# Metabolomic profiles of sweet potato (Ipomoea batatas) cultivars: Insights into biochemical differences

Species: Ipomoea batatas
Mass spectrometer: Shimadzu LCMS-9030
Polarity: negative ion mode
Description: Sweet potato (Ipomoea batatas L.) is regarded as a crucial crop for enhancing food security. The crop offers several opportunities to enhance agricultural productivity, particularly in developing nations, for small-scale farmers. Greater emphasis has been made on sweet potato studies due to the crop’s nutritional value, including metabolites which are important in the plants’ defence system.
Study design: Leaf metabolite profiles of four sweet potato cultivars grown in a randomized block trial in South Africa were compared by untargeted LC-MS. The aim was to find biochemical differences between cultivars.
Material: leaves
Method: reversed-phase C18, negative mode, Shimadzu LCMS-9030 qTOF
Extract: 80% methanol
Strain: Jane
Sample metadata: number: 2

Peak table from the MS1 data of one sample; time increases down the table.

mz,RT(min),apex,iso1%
353.9228,1.46,1.3e3,-
367.0671,1.46,1.2e3,-
354.3659,1.46,1.5e3,-
353.7243,1.47,1.8e3,-
353.3294,1.47,1.8e3,-
354.5136,1.47,1.0e3,-
453.0127,1.47,3.2e3,-
354.3255,1.48,1.8e3,-
545.1159,1.48,1.7e3,-
353.8966,1.48,1.3e3,-
452.0609,1.48,2.1e3,-
353.6966,1.48,1.6e3,-
710.1923,1.48,1.3e3,-
354.6896,1.48,9.5e2,-
353.4160,1.48,1.3e3,-
705.1684,1.48,1.3e3,-
353.6632,1.49,1.2e3,53
354.7199,1.49,9.7e2,-
353.4854,1.49,2.2e3,-
353.3890,1.49,1.7e3,-
353.4430,1.49,1.1e3,-
178.9932,1.49,3.5e3,-
746.1431,1.49,2.1e3,-
353.5554,1.49,2.0e3,-
135.0448,1.49,1.3e3,-
354.2549,1.49,1.2e3,-
354.4835,1.49,1.2e3,-
731.1700,1.50,3.1e3,27
354.0535,1.50,2.1e3,-
353.9446,1.50,1.4e3,-
762.1054,1.50,1.2e3,-
760.0963,1.50,3.2e3,-
353.8143,1.50,1.1e3,-
354.0331,1.50,1.1e3,-
353.5997,1.50,2.0e3,-
752.1508,1.50,1.1e3,-
365.0186,1.51,3.2e3,-
354.2316,1.51,2.0e3,-
353.6220,1.51,1.0e3,-
354.2084,1.51,2.6e3,33
761.1021,1.51,3.0e3,-
353.4006,1.51,8.9e2,-
354.7464,1.52,1.1e3,-
353.6571,1.52,2.1e3,-
715.1702,1.52,1.3e3,-
498.0095,1.52,9.0e2,-
354.7885,1.52,9.0e2,-
354.4104,1.53,1.4e3,-
353.0256,1.53,1.2e3,-
454.0152,1.54,8.8e2,-
354.2772,1.54,1.4e3,-
353.5953,1.55,1.6e3,-
437.0415,1.55,2.1e3,-
353.1948,1.56,1.2e3,-
411.0466,1.57,2.0e3,-
353.6358,1.57,1.5e3,-
353.3678,1.57,1.8e3,-
692.1564,1.57,9.9e2,-
443.0574,1.58,2.2e3,28
691.1523,1.59,2.5e3,-
353.2686,1.59,1.1e3,-
353.1998,1.63,2.4e3,-
375.0311,1.64,2.2e3,-
299.0770,1.65,1.1e3,-
353.2066,1.65,3.5e3,-
400.0522,1.67,1.1e3,-
342.0915,1.68,2.9e3,-
383.0624,1.68,2.1e3,26
447.1151,1.69,2.6e3,32
337.0564,1.69,9.6e2,-
377.0854,1.70,1.4e3,-
461.1309,1.72,2.7e3,-
379.0809,1.73,1.2e3,-
219.0509,1.74,2.8e3,-
112.9852,1.74,1.0e3,-
503.1411,1.81,1.4e3,-
238.0719,1.82,1.3e3,-
311.0772,1.88,1.2e3,-
229.1554,1.93,1.1e3,-
361.0836,1.95,1.5e3,-
379.0803,1.95,1.1e3,-
343.1032,1.96,2.7e3,-
334.0703,1.97,2.1e3,-
315.0875,1.97,9.6e2,-
189.0765,1.98,1.1e3,-
405.0599,1.99,3.4e3,-
344.1001,1.99,2.2e3,-
495.0522,1.99,1.1e3,-
428.0685,2.00,1.4e3,-
336.0674,2.01,9.5e2,-
719.1637,2.02,1.3e3,-
271.0975,2.02,9.1e2,-
339.1300,2.02,1.1e3,-
457.0487,2.03,1.4e3,-
417.0363,2.04,1.1e3,-
395.0544,2.05,2.1e3,-
409.0746,2.05,1.2e3,-
397.0518,2.06,8.8e2,-
179.0347,2.07,2.0e3,-
406.0868,2.07,1.9e3,-
